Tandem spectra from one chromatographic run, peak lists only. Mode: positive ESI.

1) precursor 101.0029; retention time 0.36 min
++++ above 70% of base peak: 101.002
++ 10-30%: 88.025
+ below 10%: 97.030

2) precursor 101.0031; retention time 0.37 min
++++ above 70% of base peak: 101.004
++ 10-30%: 97.029,79.020

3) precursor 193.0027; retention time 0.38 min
++++ above 70% of base peak: 193.002
+++ 30-70%: 174.987
++ 10-30%: 170.048,165.008,164.987,164.952,152.076,118.998,100.988,84.956

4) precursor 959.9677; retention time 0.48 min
++++ above 70% of base peak: 959.971
++ 10-30%: 922.000
+ below 10%: 855.143,831.770,811.424,690.179,575.052,485.997,404.812,80.946

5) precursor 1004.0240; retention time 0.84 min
++++ above 70% of base peak: 943.994
++ 10-30%: 945.010,840.788,636.109,590.282,366.867
+ below 10%: 929.389,751.001,749.774,749.166

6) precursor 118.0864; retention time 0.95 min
++++ above 70% of base peak: 118.086
+ below 10%: 107.989,74.951

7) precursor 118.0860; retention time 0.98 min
++++ above 70% of base peak: 118.086
++ 10-30%: 94.994

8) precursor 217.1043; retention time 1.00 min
++++ above 70% of base peak: 217.105
++ 10-30%: 164.051,129.076,96.087
+ below 10%: 195.022,194.981,194.005

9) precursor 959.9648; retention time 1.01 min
++++ above 70% of base peak: 959.962
++ 10-30%: 825.933,754.715,720.772,542.698
+ below 10%: 822.457,745.792,728.849,624.748,125.027

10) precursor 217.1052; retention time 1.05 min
++++ above 70% of base peak: 217.105
++ 10-30%: 211.019,195.017
+ below 10%: 208.129,186.932,178.948,174.992,154.965,119.003,84.961

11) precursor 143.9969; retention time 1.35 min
++++ above 70% of base peak: 84.960
++ 10-30%: 143.994,125.984,117.981,116.952,102.973,98.970,84.933,83.020,83.009

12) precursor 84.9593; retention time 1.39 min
++++ above 70% of base peak: 84.960

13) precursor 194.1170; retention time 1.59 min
++++ above 70% of base peak: 194.119
+++ 30-70%: 135.042
++ 10-30%: 107.051
+ below 10%: 184.967,177.113,172.979,170.956,151.098,118.953,89.057

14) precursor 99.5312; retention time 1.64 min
++++ above 70% of base peak: 87.005
++ 10-30%: 97.026,96.010,88.024,88.007
+ below 10%: 95.007

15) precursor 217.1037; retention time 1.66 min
++++ above 70% of base peak: 217.103
++ 10-30%: 211.018,190.948,184.024
+ below 10%: 204.093,186.920,177.006,172.131,151.040,131.975

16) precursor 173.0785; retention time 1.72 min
++++ above 70% of base peak: 173.080
++ 10-30%: 150.013,149.940,149.004,130.026,127.034,84.958
+ below 10%: 162.989,133.923,131.931

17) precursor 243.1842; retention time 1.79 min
++++ above 70% of base peak: 243.184
+++ 30-70%: 193.138
++ 10-30%: 202.107,123.120,102.092
+ below 10%: 218.998,200.981,162.074,121.102,101.003

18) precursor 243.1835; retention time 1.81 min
++++ above 70% of base peak: 243.182
+++ 30-70%: 193.141
++ 10-30%: 202.111,123.118,102.089
+ below 10%: 145.048,131.005,130.053,85.064,81.069

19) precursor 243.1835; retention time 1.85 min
++++ above 70% of base peak: 243.183
+++ 30-70%: 102.090
++ 10-30%: 123.117
+ below 10%: 235.081,178.083,134.974,129.115,89.111,82.070,81.064

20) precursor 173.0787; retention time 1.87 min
++++ above 70% of base peak: 173.076
++ 10-30%: 150.979,124.999,84.963
+ below 10%: 154.965,150.009,149.025,139.014,134.009,125.984

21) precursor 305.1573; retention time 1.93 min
++++ above 70% of base peak: 305.158
++ 10-30%: 263.049,214.059,209.976,189.975,179.006,173.964,121.017,112.117,112.050

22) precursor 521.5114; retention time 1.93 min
++++ above 70% of base peak: 507.496
++ 10-30%: 502.925,498.492,472.999,445.669,403.014,356.988,336.932,331.219,293.082

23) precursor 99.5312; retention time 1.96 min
++++ above 70% of base peak: 87.005
++ 10-30%: 96.011,79.018,74.936
+ below 10%: 90.950

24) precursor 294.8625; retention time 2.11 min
++++ above 70% of base peak: 294.863
+++ 30-70%: 202.112,123.118
++ 10-30%: 250.160,223.821,216.127,203.108,193.132,159.061,102.091

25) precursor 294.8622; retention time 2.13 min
++++ above 70% of base peak: 294.862
+++ 30-70%: 123.121
++ 10-30%: 242.152,233.933,232.164,202.109,193.144,165.112,155.982,124.128

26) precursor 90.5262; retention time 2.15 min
++++ above 70% of base peak: 88.022
+++ 30-70%: 87.002,79.019
++ 10-30%: 88.005,87.022,78.000

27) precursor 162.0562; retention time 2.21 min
++++ above 70% of base peak: 162.053
++ 10-30%: 150.990,149.061,145.069,144.043,140.979,136.941,105.067
+ below 10%: 139.972,79.022

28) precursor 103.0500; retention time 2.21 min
++++ above 70% of base peak: 88.023
+++ 30-70%: 97.029
++ 10-30%: 100.033,79.017
+ below 10%: 103.047,99.025,98.028,91.027,88.113,87.995

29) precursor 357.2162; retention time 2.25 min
++++ above 70% of base peak: 357.213
+++ 30-70%: 250.157
++ 10-30%: 216.126,159.065,123.119
+ below 10%: 336.924,202.110,145.053,143.094,81.071

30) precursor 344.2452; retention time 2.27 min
++++ above 70% of base peak: 344.242,130.124
++ 10-30%: 341.420,325.878,212.953,212.128,123.121
+ below 10%: 325.191,281.931,212.097

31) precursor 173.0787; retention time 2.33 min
++++ above 70% of base peak: 173.078
++ 10-30%: 150.012,149.939,132.006,127.968
+ below 10%: 167.953,156.968,150.940,147.947,132.892

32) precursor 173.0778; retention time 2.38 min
++++ above 70% of base peak: 173.078
++ 10-30%: 150.015,132.001,131.930,110.059
+ below 10%: 153.957,134.151,132.888,122.020,110.008

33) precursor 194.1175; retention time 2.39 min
++++ above 70% of base peak: 194.119
+++ 30-70%: 135.047
++ 10-30%: 152.935,137.071,102.954
+ below 10%: 185.968,177.027,133.083,130.019,112.086

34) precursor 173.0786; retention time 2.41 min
++++ above 70% of base peak: 173.077
+++ 30-70%: 150.015
++ 10-30%: 168.113,149.949,149.931,132.004,131.930
+ below 10%: 160.058,132.124,132.103

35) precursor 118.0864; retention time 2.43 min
++++ above 70% of base peak: 118.088
++ 10-30%: 96.531,96.518
+ below 10%: 98.320

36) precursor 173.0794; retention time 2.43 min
++++ above 70% of base peak: 173.078
+++ 30-70%: 149.938
++ 10-30%: 150.014,141.060,135.045,132.000,118.923
+ below 10%: 155.109,117.000,102.970

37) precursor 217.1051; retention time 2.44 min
++++ above 70% of base peak: 217.105
+ below 10%: 205.004,196.043,195.031,188.073,177.002,174.960,148.938,142.089,80.946

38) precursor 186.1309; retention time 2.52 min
++++ above 70% of base peak: 163.115
+++ 30-70%: 186.129,181.123
++ 10-30%: 170.974,167.020,145.108,142.091,87.070,84.081,79.011

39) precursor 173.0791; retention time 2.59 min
++++ above 70% of base peak: 173.077
+++ 30-70%: 150.015
++ 10-30%: 155.976,150.076,145.079,131.997,131.931,130.966,116.005,88.006

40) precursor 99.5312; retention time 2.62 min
++++ above 70% of base peak: 87.003
+++ 30-70%: 97.027,96.010,95.992,88.002,77.997

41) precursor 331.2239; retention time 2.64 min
++++ above 70% of base peak: 331.223
+++ 30-70%: 184.060
++ 10-30%: 202.074,142.052
+ below 10%: 285.219,201.969,173.091,156.066,138.057,130.049

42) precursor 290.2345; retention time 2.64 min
++++ above 70% of base peak: 290.234
+++ 30-70%: 118.087
++ 10-30%: 227.198,178.108,171.017,118.048
+ below 10%: 267.990,223.112,195.013,119.055

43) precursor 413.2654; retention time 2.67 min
++++ above 70% of base peak: 413.268,254.211
+++ 30-70%: 142.086
++ 10-30%: 255.216
+ below 10%: 411.255,411.231,374.773,282.001,264.938,241.113

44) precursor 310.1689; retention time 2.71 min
++++ above 70% of base peak: 310.167
+++ 30-70%: 198.042,138.022
+ below 10%: 291.163,289.033,274.088,270.048,259.078,236.112,123.083

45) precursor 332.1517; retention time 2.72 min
++++ above 70% of base peak: 332.150
++ 10-30%: 314.090,265.081,230.047,222.034,184.061,160.060,160.005,149.060,114.051

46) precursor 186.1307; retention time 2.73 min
++++ above 70% of base peak: 163.115
+++ 30-70%: 186.130
++ 10-30%: 181.125
+ below 10%: 182.106,169.898,165.113,164.116,157.135,145.103,119.975

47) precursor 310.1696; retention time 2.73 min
++++ above 70% of base peak: 310.166,138.022
+++ 30-70%: 198.045
++ 10-30%: 199.051
+ below 10%: 284.013,274.083,256.940,254.011,222.998,139.022

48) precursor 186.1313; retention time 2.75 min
++++ above 70% of base peak: 163.114
++ 10-30%: 186.133,181.122,145.097,93.037,76.998
+ below 10%: 127.092,117.075,107.053,97.990

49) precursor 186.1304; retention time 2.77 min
++++ above 70% of base peak: 186.132,163.114
++ 10-30%: 181.127,163.003,149.059,148.034,145.103,127.094,125.073,93.035

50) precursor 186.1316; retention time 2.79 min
++++ above 70% of base peak: 186.133,181.123,163.114
++ 10-30%: 177.018,127.093,125.068,107.050,93.039
+ below 10%: 156.063,84.960

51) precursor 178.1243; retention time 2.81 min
++++ above 70% of base peak: 178.123
++ 10-30%: 167.024,165.947,153.939,118.085
+ below 10%: 149.009,131.002,79.018

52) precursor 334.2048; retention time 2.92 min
++++ above 70% of base peak: 334.206
++ 10-30%: 222.079,162.058,128.072
+ below 10%: 332.096,323.139,302.971,227.197,224.810,176.077

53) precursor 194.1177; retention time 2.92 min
++++ above 70% of base peak: 194.119
++ 10-30%: 170.956,148.991,135.042
+ below 10%: 180.109,176.972,175.096,156.054,148.039,117.998

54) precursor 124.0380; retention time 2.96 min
++++ above 70% of base peak: 124.040
++ 10-30%: 113.956,80.055

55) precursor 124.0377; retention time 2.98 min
++++ above 70% of base peak: 124.038
++ 10-30%: 120.043,113.960,113.033,89.016,88.021,84.961,79.054

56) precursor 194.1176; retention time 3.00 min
++++ above 70% of base peak: 194.119
+++ 30-70%: 135.042
++ 10-30%: 186.033,185.030,170.953,161.029,151.982,131.005,89.060
+ below 10%: 97.991

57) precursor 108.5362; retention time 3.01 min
++++ above 70% of base peak: 87.004,86.006
+++ 30-70%: 105.013,95.114

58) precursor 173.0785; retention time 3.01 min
++++ above 70% of base peak: 173.078
++ 10-30%: 150.014,149.940
+ below 10%: 149.975,149.857,137.980,131.924,94.897,80.948

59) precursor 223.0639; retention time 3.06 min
++++ above 70% of base peak: 223.064
+++ 30-70%: 149.022
++ 10-30%: 210.015,176.985,170.959,163.044,160.993,135.044,118.028,113.966

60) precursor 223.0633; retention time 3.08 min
++++ above 70% of base peak: 223.067
+++ 30-70%: 209.016
++ 10-30%: 211.015,208.034,207.032,205.189,205.116,194.999,183.018,159.968

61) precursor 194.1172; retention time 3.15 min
++++ above 70% of base peak: 194.119
+++ 30-70%: 135.045
++ 10-30%: 156.001,148.011,135.106,133.932
+ below 10%: 170.961,165.037,144.985,83.086

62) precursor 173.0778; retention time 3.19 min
++++ above 70% of base peak: 173.080
+++ 30-70%: 131.933
++ 10-30%: 167.952,149.942
+ below 10%: 165.007,150.010,147.980,144.003,130.042,84.961

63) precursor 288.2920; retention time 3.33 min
++++ above 70% of base peak: 288.290
++ 10-30%: 270.281
+ below 10%: 286.121,271.280,268.272,244.169,241.094,227.202,226.252,208.923

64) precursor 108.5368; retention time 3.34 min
++++ above 70% of base peak: 87.003
+++ 30-70%: 105.028,99.015,96.006,88.025
++ 10-30%: 98.012

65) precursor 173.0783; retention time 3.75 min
++++ above 70% of base peak: 173.078
++ 10-30%: 150.008,149.942
+ below 10%: 159.073,151.946,137.139,136.990,132.930,131.928,84.957

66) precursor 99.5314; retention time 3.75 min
++++ above 70% of base peak: 87.004
+++ 30-70%: 88.024
++ 10-30%: 98.017,97.032,97.009,96.013,77.999

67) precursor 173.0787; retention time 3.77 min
++++ above 70% of base peak: 173.079
++ 10-30%: 168.955,150.008,130.060
+ below 10%: 147.984,143.997,132.000,92.900,90.899

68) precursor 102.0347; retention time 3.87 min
++++ above 70% of base peak: 88.023
+++ 30-70%: 97.028,79.018
+ below 10%: 102.034,100.034,99.038,97.003,91.028,89.026,88.003

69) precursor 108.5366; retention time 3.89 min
++++ above 70% of base peak: 86.943,86.003
+++ 30-70%: 98.015,96.008,95.013,87.004
++ 10-30%: 90.906

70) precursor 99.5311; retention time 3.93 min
++++ above 70% of base peak: 98.019,96.007,87.007
+++ 30-70%: 95.008,90.947,86.001

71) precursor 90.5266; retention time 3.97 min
++++ above 70% of base peak: 88.023
+++ 30-70%: 87.004,79.018
+ below 10%: 89.027

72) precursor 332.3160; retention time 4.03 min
++++ above 70% of base peak: 332.318
++ 10-30%: 284.290
+ below 10%: 282.975,274.169,272.064,268.973,254.995,243.971,185.066,122.082

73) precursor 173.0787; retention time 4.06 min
++++ above 70% of base peak: 173.079
+++ 30-70%: 150.013
++ 10-30%: 167.947,162.033,149.941,132.080,132.004,84.961
+ below 10%: 168.026,131.927

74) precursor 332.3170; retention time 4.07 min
++++ above 70% of base peak: 332.319
++ 10-30%: 284.294
+ below 10%: 285.297,261.948,246.953,226.956,174.975,145.084,118.084,85.110

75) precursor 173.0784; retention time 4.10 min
++++ above 70% of base peak: 173.079
++ 10-30%: 150.017,131.924
+ below 10%: 166.947,149.944,148.949,148.076,122.021,101.950,84.960

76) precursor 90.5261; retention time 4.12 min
++++ above 70% of base peak: 88.023
+++ 30-70%: 87.005
++ 10-30%: 79.018
+ below 10%: 78.907

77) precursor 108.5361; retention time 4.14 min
++++ above 70% of base peak: 96.011
+++ 30-70%: 105.014,97.037,86.007
++ 10-30%: 100.943

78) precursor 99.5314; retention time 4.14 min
++++ above 70% of base peak: 96.010
+++ 30-70%: 87.006
++ 10-30%: 88.024,88.006,79.016,78.997
+ below 10%: 88.047

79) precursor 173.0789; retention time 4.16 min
++++ above 70% of base peak: 173.079
++ 10-30%: 150.014,132.004,131.925
+ below 10%: 163.991,149.941,132.887,131.028,122.023,87.047

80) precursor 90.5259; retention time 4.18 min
++++ above 70% of base peak: 88.023
++ 10-30%: 87.003,79.018
+ below 10%: 88.001,78.000

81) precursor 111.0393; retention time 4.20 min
++++ above 70% of base peak: 96.009
+++ 30-70%: 88.022,87.002
++ 10-30%: 108.021,105.014,99.013,97.021,82.025
+ below 10%: 90.006

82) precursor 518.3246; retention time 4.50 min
++++ above 70% of base peak: 518.325,459.254
+++ 30-70%: 104.107
++ 10-30%: 460.268,426.122,419.885,404.868,313.272,184.079,146.984

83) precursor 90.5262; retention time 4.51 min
++++ above 70% of base peak: 88.024
++ 10-30%: 87.006,77.999
+ below 10%: 79.018

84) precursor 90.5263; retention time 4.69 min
++++ above 70% of base peak: 88.023
+++ 30-70%: 79.019
++ 10-30%: 87.004,78.993

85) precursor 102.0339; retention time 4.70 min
++++ above 70% of base peak: 88.024
+++ 30-70%: 97.029,79.019
+ below 10%: 100.030,89.023,82.021

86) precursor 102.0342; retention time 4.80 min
++++ above 70% of base peak: 88.023
+++ 30-70%: 97.028
++ 10-30%: 79.018
+ below 10%: 99.002,98.029,98.008,88.071

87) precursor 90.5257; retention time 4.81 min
++++ above 70% of base peak: 88.023
+++ 30-70%: 79.018
++ 10-30%: 87.004
+ below 10%: 88.115,87.996

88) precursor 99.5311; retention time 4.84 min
++++ above 70% of base peak: 97.005,95.989,87.006
+++ 30-70%: 88.006

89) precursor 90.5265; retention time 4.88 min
++++ above 70% of base peak: 88.023
++ 10-30%: 88.006,87.003,79.019
+ below 10%: 74.974

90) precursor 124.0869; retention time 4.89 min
++++ above 70% of base peak: 124.088
++ 10-30%: 113.963,97.030

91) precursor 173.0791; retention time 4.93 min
++++ above 70% of base peak: 173.079
+++ 30-70%: 149.943
++ 10-30%: 150.012,132.005,131.931,130.066,122.016,90.904
+ below 10%: 161.015,130.935

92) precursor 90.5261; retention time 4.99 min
++++ above 70% of base peak: 88.023
+++ 30-70%: 79.017
++ 10-30%: 87.003
+ below 10%: 81.928

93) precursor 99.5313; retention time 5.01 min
++++ above 70% of base peak: 87.004
+++ 30-70%: 96.010,88.025
++ 10-30%: 97.027,97.010,79.019
+ below 10%: 98.014

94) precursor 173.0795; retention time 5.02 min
++++ above 70% of base peak: 173.080
++ 10-30%: 168.905,149.943,146.939,133.038,132.003,131.928,128.064,126.970
+ below 10%: 152.023

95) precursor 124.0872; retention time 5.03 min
++++ above 70% of base peak: 124.085
++ 10-30%: 79.052
+ below 10%: 116.968,99.948,91.027,89.943,84.961,83.056

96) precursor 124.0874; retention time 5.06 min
++++ above 70% of base peak: 124.089
++ 10-30%: 109.038,100.033
+ below 10%: 121.038,102.026,99.946,91.030

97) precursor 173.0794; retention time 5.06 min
++++ above 70% of base peak: 173.079
++ 10-30%: 167.006,150.013,149.942,107.093,88.950
+ below 10%: 156.991,139.152,132.002,108.913

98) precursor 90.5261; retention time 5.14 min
++++ above 70% of base peak: 88.022
++ 10-30%: 90.527,87.004,79.018
+ below 10%: 86.517,79.209,77.518,76.517

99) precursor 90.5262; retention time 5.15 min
++++ above 70% of base peak: 88.023
++ 10-30%: 87.005,79.019
+ below 10%: 78.999

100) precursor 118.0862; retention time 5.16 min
++++ above 70% of base peak: 118.087
++ 10-30%: 108.505

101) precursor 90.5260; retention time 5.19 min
++++ above 70% of base peak: 88.023
++ 10-30%: 79.018
+ below 10%: 88.046,82.013

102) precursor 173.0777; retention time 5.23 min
++++ above 70% of base peak: 173.080
+++ 30-70%: 149.944
++ 10-30%: 162.011,157.012,150.011,140.036,132.003,131.931,131.029,85.965

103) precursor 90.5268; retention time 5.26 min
++++ above 70% of base peak: 88.023
+++ 30-70%: 79.017
++ 10-30%: 87.003
+ below 10%: 87.062,86.018

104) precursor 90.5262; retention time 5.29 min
++++ above 70% of base peak: 88.024
++ 10-30%: 88.005,79.020
+ below 10%: 88.119,87.002

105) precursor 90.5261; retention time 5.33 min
++++ above 70% of base peak: 88.022
++ 10-30%: 87.003,79.020
+ below 10%: 87.872

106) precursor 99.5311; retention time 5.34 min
++++ above 70% of base peak: 87.004
++ 10-30%: 97.030,88.023
+ below 10%: 79.018

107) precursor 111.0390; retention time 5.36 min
++++ above 70% of base peak: 87.004
+++ 30-70%: 99.014,96.010
++ 10-30%: 109.018,107.023,97.027
+ below 10%: 105.016,99.957,98.018,88.022

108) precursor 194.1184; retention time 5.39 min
++++ above 70% of base peak: 194.119
++ 10-30%: 179.994,135.046
+ below 10%: 191.958,177.109,170.982,167.051,157.976,154.970,111.029

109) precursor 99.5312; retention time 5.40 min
++++ above 70% of base peak: 96.009,87.003
++ 10-30%: 99.530,97.619,97.525,97.026,88.524

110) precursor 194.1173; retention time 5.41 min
++++ above 70% of base peak: 194.119
++ 10-30%: 175.959,135.042
+ below 10%: 178.100,177.081,177.021,165.981,134.963,128.980,120.946

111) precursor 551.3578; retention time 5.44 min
++++ above 70% of base peak: 551.355
++ 10-30%: 532.015,526.990
+ below 10%: 537.981,504.902,412.021,342.948,263.937,227.949,199.087

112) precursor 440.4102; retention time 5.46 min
++++ above 70% of base peak: 440.412
+++ 30-70%: 340.325
++ 10-30%: 283.264
+ below 10%: 410.506,374.199,341.323,340.226,326.308,314.935,150.895

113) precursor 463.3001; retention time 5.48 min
++++ above 70% of base peak: 463.303
++ 10-30%: 425.689,147.122
+ below 10%: 371.052,363.891,357.217,343.201,298.858,293.254,157.079

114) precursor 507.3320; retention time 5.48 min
++++ above 70% of base peak: 507.331
++ 10-30%: 436.840
+ below 10%: 505.320,499.969,485.022,464.716,433.074,367.948,348.933,295.988

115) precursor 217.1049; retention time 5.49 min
++++ above 70% of base peak: 217.105
+ below 10%: 215.110,206.990,192.957,174.951,174.064,163.028,157.158,101.950,99.988

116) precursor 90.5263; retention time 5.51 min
++++ above 70% of base peak: 88.023
+++ 30-70%: 79.018
++ 10-30%: 87.004,84.977

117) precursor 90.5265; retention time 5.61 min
++++ above 70% of base peak: 88.024
+++ 30-70%: 87.004,79.017
++ 10-30%: 78.000

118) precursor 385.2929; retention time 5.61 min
++++ above 70% of base peak: 385.293
++ 10-30%: 373.788,296.927
+ below 10%: 360.261,335.883,333.690,261.069,258.938,177.015,95.013

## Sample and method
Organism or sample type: Mus musculus
Instrument: maXis
Run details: health: autism spectrum disorder model
Study: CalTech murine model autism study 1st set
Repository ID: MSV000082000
